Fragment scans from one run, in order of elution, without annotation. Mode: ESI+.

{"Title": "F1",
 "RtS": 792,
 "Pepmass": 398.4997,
 "data": [[113.9629, 14], [115.9587, 100], [133.9700, 34], [177.9734, 20], [188.0101, 12], [204.9688, 16], [229.9229, 12], [247.9307, 13], [265.9409, 15], [316.9443, 17], [316.9755, 16], [326.9831, 18], [334.9376, 14], [373.9666, 24]]}

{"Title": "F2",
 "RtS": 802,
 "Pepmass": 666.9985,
 "data": [[413.9625, 4], [540.0027, 4], [602.0089, 11], [622.0251, 100], [623.0251, 12], [624.0341, 5]]}

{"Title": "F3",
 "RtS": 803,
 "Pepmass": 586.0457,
 "data": [[129.1034, 20], [192.9398, 16], [212.9221, 16], [225.9950, 18], [297.8492, 17], [309.9525, 19], [312.9764, 18], [393.9650, 52], [416.8105, 16], [475.9883, 40], [544.8582, 20], [558.0128, 100], [559.0144, 20], [586.0436, 45]]}

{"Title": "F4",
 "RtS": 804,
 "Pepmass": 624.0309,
 "data": [[477.9875, 4], [540.0043, 12], [558.0142, 4], [622.0287, 100]]}

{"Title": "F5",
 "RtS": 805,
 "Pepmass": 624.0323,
 "data": [[477.9872, 4], [540.0039, 13], [622.0289, 100]]}

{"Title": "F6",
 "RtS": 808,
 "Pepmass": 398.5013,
 "data": [[113.9612, 21], [115.9589, 100], [133.9681, 76], [157.9673, 17], [161.0053, 16], [227.9235, 15], [245.9334, 15], [247.9333, 52], [265.9489, 16], [289.9388, 24], [316.9830, 16], [331.2195, 19], [332.9386, 21], [373.9568, 24]]}

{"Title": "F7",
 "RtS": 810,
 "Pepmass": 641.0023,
 "data": [[97.0263, 33], [139.0986, 31], [207.9826, 37], [217.1428, 31], [226.0757, 32], [245.9230, 32], [270.1545, 35], [332.0148, 32], [360.1685, 34], [441.3023, 34], [518.0624, 35], [524.3702, 33], [602.0202, 100], [603.0291, 40]]}

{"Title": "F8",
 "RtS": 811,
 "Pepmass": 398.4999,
 "data": [[115.9588, 100], [117.9574, 18], [133.9699, 42], [204.9707, 15], [243.9435, 25], [247.9297, 44], [248.9151, 23], [271.9315, 19], [315.9785, 14], [331.9480, 33], [333.9425, 16], [355.9499, 24], [373.9646, 20], [393.9678, 38]]}

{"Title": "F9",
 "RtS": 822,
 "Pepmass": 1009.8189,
 "data": [[120.0803, 100], [129.1009, 52], [136.0756, 37], [157.0984, 38], [207.1252, 30], [216.0938, 56], [244.0925, 39], [259.1043, 41], [276.1667, 37], [292.1243, 43], [403.1541, 34], [713.3293, 31], [716.4510, 34], [840.3956, 35]]}

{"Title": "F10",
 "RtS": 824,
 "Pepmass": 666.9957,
 "data": [[112.0794, 7], [218.9422, 9], [271.1848, 10], [315.1678, 8], [415.9617, 8], [416.9570, 9], [477.9840, 10], [540.0034, 12], [543.0043, 8], [594.8066, 7], [602.0421, 9], [618.7933, 10], [622.0271, 100], [623.0294, 19]]}

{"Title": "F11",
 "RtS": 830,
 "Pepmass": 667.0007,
 "data": [[125.9921, 13], [136.0647, 12], [213.0905, 13], [239.1131, 13], [240.1624, 13], [256.1009, 15], [301.1290, 13], [353.6832, 13], [477.9917, 20], [539.9953, 22], [558.0192, 16], [622.0274, 100], [623.0208, 39], [656.0211, 15]]}

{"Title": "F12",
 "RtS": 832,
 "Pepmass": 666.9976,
 "data": [[182.0539, 9], [199.1013, 9], [226.1147, 9], [251.1500, 10], [367.8558, 11], [369.7187, 8], [412.1893, 10], [484.3403, 9], [540.0074, 10], [582.0367, 11], [622.0260, 100], [622.1064, 9], [622.1614, 9], [623.0306, 18]]}

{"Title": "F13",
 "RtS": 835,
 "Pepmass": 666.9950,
 "data": [[136.0679, 10], [159.1068, 8], [165.0739, 8], [194.9469, 8], [345.7805, 8], [352.9398, 9], [365.0325, 9], [371.0347, 8], [540.0021, 12], [561.8974, 8], [602.0081, 10], [622.0286, 100], [623.0330, 17], [635.3033, 8]]}

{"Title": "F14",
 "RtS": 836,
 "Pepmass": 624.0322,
 "data": [[477.9880, 5], [540.0051, 12], [622.0297, 100]]}

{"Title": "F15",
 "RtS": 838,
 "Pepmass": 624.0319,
 "data": [[477.9879, 5], [540.0048, 12], [558.0143, 4], [622.0292, 100]]}

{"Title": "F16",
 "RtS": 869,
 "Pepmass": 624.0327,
 "data": [[477.9874, 5], [540.0046, 12], [622.0287, 100]]}

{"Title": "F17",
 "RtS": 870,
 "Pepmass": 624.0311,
 "data": [[477.9870, 6], [540.0049, 14], [558.0153, 4], [622.0285, 100]]}

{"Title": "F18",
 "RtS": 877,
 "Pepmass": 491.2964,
 "data": [[161.9349, 15], [170.8233, 14], [184.9808, 14], [190.9983, 14], [217.1956, 14], [260.2368, 18], [269.0221, 14], [322.2465, 14], [345.8912, 16], [384.6962, 16], [384.7436, 17], [411.0922, 16], [411.2131, 15], [491.2948, 100]]}

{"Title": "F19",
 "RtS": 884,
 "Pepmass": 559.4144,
 "data": [[154.0551, 4], [225.8815, 4], [233.1932, 5], [260.2015, 4], [267.9699, 4], [319.2601, 4], [399.1101, 4], [410.7254, 5], [485.6532, 4], [491.2985, 4], [510.1840, 4], [520.6806, 4], [523.3419, 4], [559.4163, 100]]}

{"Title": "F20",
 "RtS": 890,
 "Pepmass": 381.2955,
 "data": [[107.0857, 87], [135.1220, 86], [139.1143, 76], [156.1391, 100], [165.0687, 55], [170.1485, 77], [170.9919, 70], [181.1564, 54], [214.2547, 92], [229.1616, 53], [254.0753, 54], [321.3152, 98], [338.3367, 84], [379.2823, 55]]}

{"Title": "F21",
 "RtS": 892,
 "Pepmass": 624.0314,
 "data": [[477.9879, 5], [540.0043, 13], [622.0286, 100]]}

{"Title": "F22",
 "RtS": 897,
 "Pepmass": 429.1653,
 "data": [[154.8012, 67], [180.9826, 77], [184.0682, 62], [186.0150, 62], [187.0194, 60], [215.9056, 58], [222.0442, 62], [270.8051, 59], [282.2914, 61], [320.8251, 70], [344.1751, 68], [362.2170, 58], [415.1449, 89], [427.3203, 100]]}

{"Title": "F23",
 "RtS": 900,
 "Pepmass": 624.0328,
 "data": [[477.9875, 5], [540.0043, 13], [558.0161, 5], [622.0284, 100]]}

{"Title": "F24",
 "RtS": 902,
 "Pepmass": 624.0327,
 "data": [[477.9878, 5], [540.0053, 13], [558.0145, 5], [622.0291, 100]]}

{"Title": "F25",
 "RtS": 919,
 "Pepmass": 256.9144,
 "data": [[115.9634, 100], [117.9592, 45], [189.8767, 18], [192.8721, 41], [194.8659, 25], [195.8696, 20], [202.8660, 24], [204.8606, 16], [210.8813, 47], [211.8822, 22], [215.8879, 39], [228.8921, 34], [234.9018, 19], [235.8928, 25]]}

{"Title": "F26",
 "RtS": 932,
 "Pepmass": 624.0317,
 "data": [[477.9883, 6], [540.0052, 14], [558.0157, 5], [622.0289, 100]]}

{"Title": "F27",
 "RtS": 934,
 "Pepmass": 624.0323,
 "data": [[477.9883, 6], [540.0046, 14], [622.0289, 100]]}

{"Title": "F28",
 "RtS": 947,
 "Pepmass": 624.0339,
 "data": [[477.9879, 5], [540.0051, 14], [622.0297, 100]]}

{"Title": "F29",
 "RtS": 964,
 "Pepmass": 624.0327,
 "data": [[477.9876, 5], [540.0047, 12], [622.0292, 100]]}

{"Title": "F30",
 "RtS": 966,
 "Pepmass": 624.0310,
 "data": [[477.9877, 5], [540.0045, 11], [622.0291, 100]]}

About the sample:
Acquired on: maXis
Method: aqueous extract, maXis
Run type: blank
Data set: Human dataset
Tags: Human, Gastrointestinal tract
Accession: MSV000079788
